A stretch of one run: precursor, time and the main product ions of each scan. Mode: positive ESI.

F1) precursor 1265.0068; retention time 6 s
ions <- data.frame(mz_array = c(80.9505, 357.0454, 616.8117, 622.0215, 629.5466, 641.7901, 643.5300, 644.0109, 645.0068, 647.0134, 754.6000, 782.7711, 898.2490, 987.1133, 1011.7480, 1132.5493),
  intensity_array = c(50, 77, 56, 59, 100, 53, 95, 999, 77, 71, 77, 80, 157, 77, 112, 71))

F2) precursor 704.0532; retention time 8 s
ions <- data.frame(mz_array = c(373.8809, 415.9752, 480.8736, 517.2883, 564.8882, 643.8657, 643.9370, 644.0135, 645.0143, 646.0005, 648.4883, 685.9689),
  intensity_array = c(26, 35, 28, 21, 25, 26, 37, 999, 218, 48, 29, 26))

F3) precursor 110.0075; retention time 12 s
ions <- data.frame(mz_array = c(82.0146, 87.0021, 87.9926, 96.0068, 101.0211, 105.0003, 106.0061, 110.0078),
  intensity_array = c(999, 541, 93, 129, 63, 224, 188, 476))

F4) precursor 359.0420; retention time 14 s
ions <- data.frame(mz_array = c(96.9201, 132.0058, 138.0580, 199.9877, 204.0175, 226.0056, 232.8957, 240.9659, 243.0334, 254.9911, 257.0454, 269.0477, 270.0475, 287.0607, 301.0360, 313.0434, 315.0529, 359.0433),
  intensity_array = c(34, 12, 23, 26, 14, 15, 18, 24, 28, 14, 26, 145, 13, 31, 74, 22, 37, 999))

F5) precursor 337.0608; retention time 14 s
ions <- data.frame(mz_array = c(80.9455, 90.9782, 96.9216, 98.9192, 138.0508, 172.9807, 175.0445, 176.0255, 178.0057, 203.0521, 203.0729, 204.0220, 219.0824, 233.0517, 235.0585, 247.0619, 279.0585, 337.0621),
  intensity_array = c(53, 17, 41, 19, 38, 28, 34, 18, 42, 19, 24, 191, 30, 29, 29, 51, 89, 999))

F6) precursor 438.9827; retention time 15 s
ions <- data.frame(mz_array = c(80.9471, 199.9891, 206.8944, 207.0134, 258.8163, 260.8139, 261.0449, 326.9539, 381.0179, 390.9833, 392.9315, 397.0026, 398.0008, 403.0074, 404.0124),
  intensity_array = c(68, 25, 26, 26, 58, 24, 23, 23, 113, 56, 23, 71, 24, 999, 130))

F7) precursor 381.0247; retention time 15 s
ions <- data.frame(mz_array = c(80.9470, 138.9059, 164.9310, 193.9922, 196.8578, 198.8623, 199.9893, 200.8591, 203.0521, 207.0229, 216.8867, 244.9125, 266.8508, 323.0187, 324.9316, 335.0181, 338.0502, 381.0221),
  intensity_array = c(86, 72, 99, 29, 31, 59, 72, 61, 999, 41, 36, 25, 32, 43, 29, 27, 26, 432))

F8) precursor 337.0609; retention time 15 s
ions <- data.frame(mz_array = c(132.0016, 138.0516, 146.0196, 160.0346, 162.0496, 172.9827, 175.0420, 178.0043, 203.0756, 204.0235, 221.0513, 221.0898, 233.0488, 247.0618, 261.0454, 279.0564, 293.0728, 337.0610),
  intensity_array = c(30, 18, 33, 14, 12, 22, 18, 22, 41, 122, 13, 15, 16, 29, 13, 110, 12, 999))

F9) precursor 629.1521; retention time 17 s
ions <- data.frame(mz_array = c(204.0225, 315.0794, 337.0618, 338.0649, 629.1499),
  intensity_array = c(22, 120, 999, 152, 86))

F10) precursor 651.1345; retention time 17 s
ions <- data.frame(mz_array = c(269.0484, 315.0796, 316.0827, 317.0809, 337.0600, 359.0425, 360.0453, 361.0455, 403.0078, 651.1353),
  intensity_array = c(28, 999, 120, 21, 36, 725, 79, 21, 22, 270))

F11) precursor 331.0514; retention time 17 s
ions <- data.frame(mz_array = c(143.9976, 146.0174, 152.9962, 171.9860, 199.0769, 203.0552, 213.0556, 217.0836, 222.9709, 223.0338, 225.0519, 226.9854, 239.0629, 243.0651, 269.0435, 287.0559, 305.0661, 331.0534),
  intensity_array = c(21, 27, 16, 22, 42, 47, 24, 20, 16, 18, 97, 18, 18, 56, 27, 146, 117, 999))

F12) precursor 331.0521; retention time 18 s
ions <- data.frame(mz_array = c(128.0002, 181.0676, 182.0305, 183.0461, 199.0703, 203.0522, 209.0237, 211.0658, 225.0546, 226.0555, 243.0653, 251.0307, 261.0761, 269.0459, 287.0542, 289.0345, 305.0633, 331.0529),
  intensity_array = c(22, 41, 29, 23, 26, 34, 22, 48, 125, 24, 121, 23, 112, 128, 123, 43, 198, 999))

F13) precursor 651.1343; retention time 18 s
ions <- data.frame(mz_array = c(269.0481, 301.0407, 315.0801, 316.0820, 317.0833, 337.0618, 359.0433, 360.0465, 403.0079, 651.1326),
  intensity_array = c(51, 22, 999, 154, 46, 43, 752, 101, 51, 282))

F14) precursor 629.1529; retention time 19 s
ions <- data.frame(mz_array = c(279.0547, 315.0805, 337.0612, 338.0639, 629.1516),
  intensity_array = c(22, 112, 999, 120, 98))

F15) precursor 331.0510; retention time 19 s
ions <- data.frame(mz_array = c(125.9871, 150.9710, 181.0642, 194.0083, 199.0742, 203.0541, 225.0541, 231.0653, 243.0626, 245.9749, 251.0285, 261.0775, 269.0469, 269.1266, 287.0541, 288.0607, 305.0638, 331.0514),
  intensity_array = c(22, 23, 35, 26, 25, 64, 71, 32, 155, 22, 22, 33, 52, 25, 235, 36, 163, 999))

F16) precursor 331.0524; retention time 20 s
ions <- data.frame(mz_array = c(125.9865, 146.0143, 153.0330, 162.0479, 183.0452, 203.0510, 219.0637, 225.0116, 225.0547, 226.0666, 243.0644, 261.0749, 269.0420, 287.0556, 288.0584, 289.0585, 305.0651, 331.0512),
  intensity_array = c(15, 13, 13, 15, 25, 14, 22, 14, 37, 17, 90, 35, 18, 95, 29, 19, 108, 999))

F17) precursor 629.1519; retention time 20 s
ions <- data.frame(mz_array = c(279.0599, 315.0807, 337.0618, 338.0653, 629.1554),
  intensity_array = c(22, 110, 999, 124, 84))

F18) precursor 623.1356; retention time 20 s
ions <- data.frame(mz_array = c(243.0642, 287.0522, 331.0474, 332.0527, 333.0436, 337.0595, 349.0501, 393.9676, 413.9719, 455.9851, 475.9916, 477.9900, 540.0081, 558.0128, 623.1315),
  intensity_array = c(52, 88, 999, 214, 75, 56, 104, 118, 53, 104, 118, 96, 393, 97, 424))

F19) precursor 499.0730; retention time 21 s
ions <- data.frame(mz_array = c(124.0061, 140.0005, 183.0151, 195.0406, 199.0784, 207.0446, 211.0354, 225.0528, 269.0468, 287.0556, 288.0505, 305.0632, 331.0468, 332.0503, 333.0600, 349.0592, 350.0692, 410.9879),
  intensity_array = c(44, 44, 48, 49, 83, 63, 44, 152, 95, 214, 78, 121, 999, 90, 71, 210, 98, 55))

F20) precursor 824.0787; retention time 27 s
ions <- data.frame(mz_array = c(192.0639, 203.0539, 205.0518, 244.0657, 267.0569, 293.0946, 315.0777, 316.0798, 396.9797, 532.1902, 572.1226, 629.9995, 640.8246, 643.8518, 644.0047, 645.0172, 663.9794, 698.0330),
  intensity_array = c(149, 450, 265, 129, 152, 103, 259, 181, 126, 100, 100, 123, 94, 103, 999, 197, 103, 133))

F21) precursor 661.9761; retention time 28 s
ions <- data.frame(mz_array = c(229.0347, 289.9377, 315.0844, 359.0629, 368.9971, 375.0080, 440.9913, 445.0713, 500.0613, 502.0412, 518.9647, 542.5750, 542.9477, 545.0058, 571.0449, 613.9114, 622.0282, 659.9795),
  intensity_array = c(94, 97, 425, 76, 73, 117, 70, 82, 82, 73, 91, 73, 111, 76, 73, 149, 325, 999))

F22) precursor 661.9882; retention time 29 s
ions <- data.frame(mz_array = c(176.0678, 225.9609, 255.0632, 310.9498, 315.0842, 318.1288, 436.9548, 533.0929, 546.0163, 562.1625, 575.9052, 614.0705, 622.0262, 622.0513, 624.0519, 659.8489, 659.9865, 661.9844),
  intensity_array = c(142, 86, 122, 71, 347, 98, 142, 101, 95, 107, 83, 104, 74, 116, 83, 92, 999, 210))

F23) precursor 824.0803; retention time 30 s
ions <- data.frame(mz_array = c(197.0424, 203.0532, 220.0560, 315.0806, 316.0704, 337.0624, 420.8802, 546.0474, 551.0204, 561.7496, 565.0176, 644.0104, 645.0134, 659.4149, 659.9716, 667.8813, 682.8196, 686.0385),
  intensity_array = c(64, 97, 62, 185, 50, 66, 75, 58, 75, 68, 52, 999, 155, 75, 95, 56, 68, 58))

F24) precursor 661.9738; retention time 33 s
ions <- data.frame(mz_array = c(293.0990, 308.9746, 315.0754, 316.0775, 327.9811, 378.3990, 383.2748, 402.9043, 449.7071, 478.7857, 500.9449, 503.0496, 510.9679, 558.0148, 622.0309, 646.8052, 659.9310, 659.9854),
  intensity_array = c(108, 149, 382, 141, 79, 97, 97, 85, 90, 69, 95, 74, 74, 74, 236, 79, 102, 999))

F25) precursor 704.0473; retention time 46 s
ions <- data.frame(mz_array = c(84.0819, 284.0145, 400.8465, 430.2010, 434.9595, 457.9726, 485.9780, 530.0873, 574.9088, 575.8394, 602.0286, 641.4779, 643.9458, 644.0054, 644.9375, 645.0157, 646.0101, 701.3219),
  intensity_array = c(32, 32, 40, 48, 33, 29, 33, 55, 56, 49, 126, 27, 69, 999, 30, 126, 71, 42))

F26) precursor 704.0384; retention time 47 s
ions <- data.frame(mz_array = c(80.9454, 284.1314, 318.8407, 336.8891, 435.9815, 504.8668, 602.0381, 634.7130, 636.3790, 639.0009, 644.0118, 645.0146, 646.0096, 670.0878, 696.0557, 701.3395),
  intensity_array = c(107, 41, 55, 66, 38, 30, 73, 41, 30, 48, 999, 231, 39, 73, 45, 36))

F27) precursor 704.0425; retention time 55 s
ions <- data.frame(mz_array = c(226.9542, 362.0886, 508.7518, 510.8596, 523.8108, 528.8524, 554.9829, 594.8267, 599.9396, 602.0284, 622.0377, 643.7144, 644.0107, 645.0212, 645.1567, 646.0191, 647.3562, 670.9305),
  intensity_array = c(55, 24, 34, 30, 43, 30, 30, 28, 33, 72, 37, 68, 999, 166, 37, 28, 27, 45))

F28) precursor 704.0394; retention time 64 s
ions <- data.frame(mz_array = c(359.0284, 512.9213, 524.9546, 551.7762, 555.0050, 581.0616, 586.9263, 594.8649, 602.0240, 606.9026, 623.6968, 631.4644, 642.8234, 643.6478, 644.0076, 645.0089, 649.6076, 686.0935),
  intensity_array = c(28, 42, 42, 27, 34, 38, 21, 32, 38, 21, 42, 52, 25, 30, 999, 161, 27, 41))

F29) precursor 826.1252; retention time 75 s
ions <- data.frame(mz_array = c(118.0628, 188.0703, 203.0104, 205.0927, 343.0061, 431.8871, 453.1682, 477.9786, 565.4063, 622.0226, 623.0292, 624.0314, 625.5227, 644.0040, 671.8987, 684.9524, 754.7398, 783.7611),
  intensity_array = c(77, 389, 65, 193, 69, 65, 85, 61, 73, 999, 157, 51, 69, 59, 51, 81, 65, 45))

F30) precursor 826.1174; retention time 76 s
ions <- data.frame(mz_array = c(118.0625, 188.0725, 189.0733, 203.0544, 205.0965, 206.1011, 206.9441, 289.9450, 331.9442, 377.9888, 540.0122, 605.7574, 622.0327, 623.0299, 624.0287, 644.0023, 644.9740, 645.0302),
  intensity_array = c(61, 87, 141, 41, 391, 138, 60, 44, 57, 49, 92, 42, 999, 145, 105, 122, 42, 62))

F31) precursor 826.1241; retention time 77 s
ions <- data.frame(mz_array = c(144.0751, 188.0721, 189.0792, 205.0971, 206.1024, 288.9085, 504.0764, 540.0070, 558.0121, 622.0277, 622.8696, 623.0332, 624.0359, 624.9494, 644.0312, 656.0440, 679.0810, 729.8628),
  intensity_array = c(27, 220, 58, 329, 58, 37, 38, 69, 35, 999, 43, 101, 52, 30, 29, 38, 44, 28))

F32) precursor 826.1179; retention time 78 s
ions <- data.frame(mz_array = c(146.0544, 159.0898, 188.0719, 203.0563, 204.0106, 205.0954, 206.0991, 208.1026, 227.9267, 290.9291, 477.0323, 539.9989, 620.6587, 622.0322, 623.0294, 624.0177, 626.0225, 644.0276),
  intensity_array = c(28, 30, 162, 31, 26, 288, 74, 25, 34, 26, 28, 27, 44, 999, 123, 34, 25, 35))

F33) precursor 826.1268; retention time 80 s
ions <- data.frame(mz_array = c(188.0458, 188.0688, 189.0751, 203.0540, 205.0978, 206.1015, 351.9637, 353.9464, 477.0697, 539.9361, 539.9907, 558.0115, 622.0292, 623.0262, 644.0027, 645.0201, 694.9413, 718.8493),
  intensity_array = c(33, 222, 74, 43, 573, 100, 34, 30, 31, 31, 60, 47, 999, 192, 102, 47, 34, 35))

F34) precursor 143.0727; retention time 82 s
ions <- data.frame(mz_array = c(83.0209, 84.9345, 143.0712),
  intensity_array = c(523, 333, 999))

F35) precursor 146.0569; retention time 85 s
ions <- data.frame(mz_array = c(118.0634, 130.0482, 146.0589),
  intensity_array = c(720, 96, 999))

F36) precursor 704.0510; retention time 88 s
ions <- data.frame(mz_array = c(249.0647, 251.0422, 339.0469, 402.1138, 405.8369, 447.0042, 517.0088, 553.8091, 592.8229, 622.0561, 634.7585, 643.9037, 644.0097, 644.1047, 644.8843, 644.9592, 645.0322),
  intensity_array = c(36, 30, 52, 26, 36, 31, 26, 32, 35, 41, 41, 37, 999, 34, 21, 102, 66))

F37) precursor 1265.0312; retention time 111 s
ions <- data.frame(mz_array = c(226.9533, 399.0601, 644.0096, 645.0184, 646.2691, 843.4882, 890.6808, 949.8674, 1022.5810, 1102.9950, 1110.1796, 1151.2455, 1153.5450, 1168.2377, 1178.7184, 1196.7952),
  intensity_array = c(103, 50, 999, 150, 45, 61, 92, 72, 67, 47, 50, 67, 117, 97, 61, 56))

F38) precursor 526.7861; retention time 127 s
ions <- data.frame(mz_array = c(197.1062, 208.0717, 225.0977, 226.0991, 255.1054, 296.1308, 353.1313, 369.0446, 403.2043, 421.1296, 499.2626, 502.2107, 503.8448, 509.2587, 509.7637, 524.7709, 524.9386, 526.7834),
  intensity_array = c(78, 134, 354, 75, 64, 252, 94, 78, 81, 59, 83, 86, 97, 105, 72, 75, 91, 999))

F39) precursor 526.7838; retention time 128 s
ions <- data.frame(mz_array = c(110.0702, 152.0847, 197.0993, 200.1437, 228.9728, 269.1246, 274.9174, 296.1404, 313.1797, 338.9246, 340.0793, 340.8589, 384.9687, 392.1882, 403.2033, 408.9062, 449.0527, 526.7819),
  intensity_array = c(105, 62, 95, 168, 161, 99, 76, 194, 85, 79, 59, 89, 76, 112, 102, 125, 92, 999))

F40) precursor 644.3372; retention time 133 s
ions <- data.frame(mz_array = c(119.0813, 195.0727, 230.1110, 288.2015, 301.1547, 309.1680, 311.1663, 414.7283, 416.2770, 445.2117, 480.6978, 488.8994, 500.9216, 509.2007, 514.7853, 583.7991, 637.8404, 644.3303),
  intensity_array = c(312, 291, 999, 510, 239, 291, 416, 344, 395, 323, 302, 302, 291, 291, 302, 458, 270, 604))

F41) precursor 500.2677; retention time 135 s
ions <- data.frame(mz_array = c(84.0433, 152.0838, 175.1212, 203.1372, 212.1020, 238.8785, 297.1434, 336.1662, 353.1892, 353.9710, 366.8907, 401.1895, 415.0042, 448.0122, 452.2330, 494.5878, 495.2721, 500.2678),
  intensity_array = c(222, 108, 156, 114, 141, 111, 105, 135, 225, 126, 120, 102, 141, 111, 138, 210, 105, 999))

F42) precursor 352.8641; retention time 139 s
ions <- data.frame(mz_array = c(75.0624, 83.0521, 142.1205, 163.0823, 171.1140, 183.1129, 185.0893, 187.1448, 188.1417, 194.9081, 232.1403, 238.0225, 251.1616, 268.0004, 280.9975, 309.9620, 318.9524, 331.2116),
  intensity_array = c(230, 213, 180, 180, 326, 230, 191, 999, 281, 191, 202, 331, 225, 236, 342, 241, 241, 236))

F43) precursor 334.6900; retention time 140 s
ions <- data.frame(mz_array = c(86.0938, 90.0543, 110.0743, 163.0733, 223.1529, 225.0958, 234.1302, 260.1117, 268.1341, 269.1406, 276.1719, 281.1666, 290.1627, 296.1343, 309.1259, 309.2692, 327.1541, 334.6898),
  intensity_array = c(246, 728, 140, 99, 115, 133, 88, 122, 101, 90, 999, 97, 338, 192, 110, 110, 106, 138))

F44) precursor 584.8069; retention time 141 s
ions <- data.frame(mz_array = c(183.1515, 195.1142, 204.1283, 215.1142, 371.7028, 390.9830, 403.7110, 452.2397, 452.7335, 491.4400, 500.7653, 501.2615, 501.7676, 510.2422, 536.2847, 558.0242, 583.0255, 584.8063),
  intensity_array = c(74, 94, 74, 72, 72, 106, 123, 287, 100, 106, 997, 215, 264, 83, 117, 81, 136, 999))

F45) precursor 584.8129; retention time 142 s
ions <- data.frame(mz_array = c(120.0756, 208.1163, 270.0108, 293.0109, 339.8977, 378.2275, 385.2685, 387.1961, 440.4297, 452.2374, 452.7365, 453.2359, 500.7617, 501.2693, 501.7655, 536.7822, 577.8221, 584.8105),
  intensity_array = c(111, 114, 155, 104, 104, 114, 117, 139, 104, 196, 205, 107, 670, 664, 199, 120, 145, 999))

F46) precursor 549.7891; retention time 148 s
ions <- data.frame(mz_array = c(110.0708, 111.0754, 138.0669, 159.0933, 169.0786, 170.0774, 175.1199, 187.0874, 195.0856, 271.1730, 296.1515, 297.1526, 306.1283, 307.1222, 324.1477, 472.7528, 540.7804, 549.7885),
  intensity_array = c(116, 15, 47, 40, 32, 15, 39, 22, 15, 21, 167, 25, 15, 15, 64, 24, 31, 999))

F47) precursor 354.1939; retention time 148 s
ions <- data.frame(mz_array = c(112.0868, 120.0806, 121.0841, 155.0812, 162.1123, 175.1175, 185.0987, 190.0991, 209.1388, 210.1226, 217.1333, 237.1340, 254.1621, 293.0118, 305.1653, 322.1861, 323.1871, 348.1957),
  intensity_array = c(105, 999, 116, 89, 143, 498, 111, 86, 89, 287, 155, 123, 147, 110, 183, 351, 151, 177))

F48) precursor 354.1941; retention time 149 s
ions <- data.frame(mz_array = c(120.0800, 121.0836, 157.1074, 158.0948, 175.1180, 194.1273, 195.1109, 210.1233, 211.1251, 217.1309, 237.1309, 254.1583, 264.1583, 305.1585, 321.6696, 322.1840, 348.1912, 351.2106),
  intensity_array = c(999, 101, 132, 77, 343, 55, 104, 531, 50, 117, 81, 150, 84, 148, 93, 308, 164, 65))

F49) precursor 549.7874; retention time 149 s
ions <- data.frame(mz_array = c(110.0707, 159.0913, 169.0733, 170.0553, 201.1211, 224.1104, 288.1968, 296.1506, 306.1174, 324.1468, 384.1873, 435.1690, 452.2158, 461.2121, 482.2887, 537.7505, 540.7853, 549.7871),
  intensity_array = c(181, 62, 23, 37, 29, 25, 30, 144, 36, 68, 24, 23, 22, 39, 22, 25, 23, 999))

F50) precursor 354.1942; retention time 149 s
ions <- data.frame(mz_array = c(120.0798, 121.0815, 162.1115, 175.1163, 185.0896, 190.0990, 195.1133, 210.1247, 217.1297, 237.1342, 254.1575, 264.1557, 298.6759, 299.1642, 305.1611, 321.6718, 322.1859, 348.1892),
  intensity_array = c(999, 79, 81, 184, 72, 86, 99, 351, 70, 65, 114, 224, 72, 174, 76, 158, 301, 295))

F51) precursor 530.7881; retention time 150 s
ions <- data.frame(mz_array = c(112.0879, 157.1440, 175.1229, 185.1267, 187.1521, 359.1657, 402.2065, 404.2095, 413.9072, 479.5840, 497.2260, 500.9080, 501.2746, 508.2944, 522.2823, 523.9510, 527.2106, 530.7856),
  intensity_array = c(84, 82, 82, 110, 86, 86, 106, 82, 88, 84, 106, 104, 106, 112, 182, 104, 104, 999))

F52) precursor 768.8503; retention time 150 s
ions <- data.frame(mz_array = c(175.1206, 187.0705, 274.1039, 388.2348, 445.2525, 460.1686, 574.2930, 575.3037, 632.2164, 645.3292, 646.3340, 675.8203, 676.3224, 758.4169, 759.4165, 759.8448, 760.3538, 768.8503),
  intensity_array = c(46, 65, 45, 29, 105, 47, 80, 33, 40, 149, 47, 28, 33, 106, 34, 46, 29, 999))

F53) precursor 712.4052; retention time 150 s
ions <- data.frame(mz_array = c(157.1313, 175.1177, 304.0278, 357.7229, 358.2239, 360.1322, 385.2109, 425.7513, 477.1429, 538.3255, 611.8303, 611.8631, 612.8917, 620.3478, 638.8271, 650.7041, 670.9504, 712.4072),
  intensity_array = c(50, 39, 30, 65, 27, 32, 33, 36, 37, 33, 35, 42, 29, 57, 28, 42, 30, 999))

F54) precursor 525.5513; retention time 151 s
ions <- data.frame(mz_array = c(240.9680, 309.0463, 312.0791, 386.9430, 398.1402, 403.2396, 413.8921, 422.1238, 442.2084, 463.5444, 464.5567, 499.2098, 515.2095, 517.2980, 517.7952, 519.5397, 520.5590, 525.5551),
  intensity_array = c(110, 85, 92, 122, 87, 92, 99, 90, 131, 203, 143, 219, 97, 85, 117, 87, 85, 999))

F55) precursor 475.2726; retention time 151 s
ions <- data.frame(mz_array = c(86.0957, 157.0937, 157.1326, 175.1140, 183.1480, 184.1489, 185.1292, 211.1371, 283.1821, 357.7238, 358.2222, 358.7192, 401.1593, 413.8978, 414.2334, 437.9086, 448.4845, 459.2692),
  intensity_array = c(202, 54, 274, 46, 161, 48, 126, 111, 39, 350, 196, 60, 37, 999, 626, 45, 36, 110))

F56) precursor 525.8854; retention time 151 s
ions <- data.frame(mz_array = c(180.0721, 185.1309, 187.0698, 203.0614, 251.1850, 255.1175, 272.0940, 298.9875, 313.0914, 395.1165, 414.2320, 414.9152, 463.5276, 465.6542, 490.5319, 506.2688, 519.1803, 525.8911),
  intensity_array = c(199, 210, 227, 199, 216, 216, 210, 193, 221, 250, 238, 233, 204, 216, 244, 250, 216, 999))

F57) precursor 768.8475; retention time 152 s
ions <- data.frame(mz_array = c(175.1241, 187.0701, 203.0681, 274.1013, 331.2098, 389.1338, 442.1485, 445.2492, 574.2957, 645.3281, 666.8143, 676.3194, 754.9559, 758.4130, 759.4392, 759.8426, 760.3408, 768.8528),
  intensity_array = c(81, 250, 87, 217, 75, 114, 90, 269, 128, 369, 113, 121, 69, 238, 70, 104, 128, 999))

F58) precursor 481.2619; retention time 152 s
ions <- data.frame(mz_array = c(86.0978, 123.1164, 132.0968, 172.0742, 203.0733, 203.8675, 234.1365, 239.1207, 418.7745, 424.8904, 440.9058, 443.1134, 455.9604, 461.1767, 476.7460, 481.2620),
  intensity_array = c(39, 39, 31, 44, 53, 62, 35, 49, 42, 57, 39, 39, 40, 33, 74, 999))

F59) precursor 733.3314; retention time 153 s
ions <- data.frame(mz_array = c(130.0529, 175.0683, 185.0592, 187.0714, 240.1082, 242.0795, 284.0897, 297.1861, 440.1786, 445.2549, 567.9678, 574.2910, 604.7957, 632.3036, 645.3292, 646.3328, 708.2521, 733.3308),
  intensity_array = c(46, 53, 66, 60, 58, 97, 52, 46, 50, 66, 46, 100, 57, 83, 100, 95, 96, 999))

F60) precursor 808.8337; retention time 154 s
ions <- data.frame(mz_array = c(187.0684, 256.0921, 428.1385, 442.1641, 445.2537, 446.2690, 574.2950, 614.2152, 645.3273, 646.3265, 712.1863, 758.4003, 759.4136, 759.8409, 760.3606, 760.8632, 761.2690, 808.8325),
  intensity_array = c(71, 59, 85, 66, 200, 59, 131, 50, 221, 66, 85, 125, 67, 92, 143, 81, 49, 999))

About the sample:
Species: Homo sapiens
Instrument: maXis
Dataset: DrugMetabolism
Keywords: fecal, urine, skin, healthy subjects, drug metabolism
